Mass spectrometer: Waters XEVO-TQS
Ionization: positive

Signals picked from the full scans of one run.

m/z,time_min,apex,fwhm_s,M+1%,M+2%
447.201,7.70,8.7e7,10,55,-
447.453,7.70,8.6e7,10,36,-
447.327,7.70,8.3e7,10,41,-
447.390,7.70,8.2e7,10,42,-
447.138,7.70,8.1e7,10,73,-
485.267,7.70,7.7e7,10,46,-
447.075,7.70,7.7e7,10,90,-
447.516,7.70,7.6e7,10,42,-
485.393,7.70,7.4e7,10,39,-
447.012,7.70,7.3e7,10,44,-
485.140,7.70,7.0e7,10,49,-
446.949,7.70,6.9e7,10,45,-
485.456,7.70,6.7e7,10,44,-
446.886,7.70,6.7e7,10,-,-
485.014,7.70,6.7e7,10,91,-
280.751,7.74,1.3e8,82,-,-
485.330,7.74,7.4e7,10,48,-
280.688,7.77,1.3e8,82,-,-
485.077,7.77,6.7e7,10,50,-
484.951,7.77,6.5e7,10,46,-
360.480,7.80,1.3e8,287,-,-
332.686,7.84,1.3e8,295,-,-
360.417,7.84,1.3e8,289,70,-
331.803,7.84,1.3e8,297,-,-
359.976,7.87,1.3e8,279,-,-
360.039,7.87,1.3e8,283,-,-
360.102,7.87,1.3e8,283,-,-
359.850,7.87,1.3e8,255,-,-
359.913,7.87,1.3e8,271,-,-
332.749,7.87,1.3e8,277,-,-
332.812,7.87,1.3e8,253,-,-
333.316,7.87,1.3e8,235,30,-
333.379,7.87,1.3e8,239,23,-
333.442,7.87,1.3e8,233,-,-
332.875,7.87,1.3e8,231,-,-
332.938,7.87,1.3e8,227,-,-
360.354,7.87,1.3e8,287,-,-
360.543,7.87,1.3e8,285,71,-
360.165,7.87,1.3e8,283,-,-
360.228,7.87,1.3e8,287,-,-
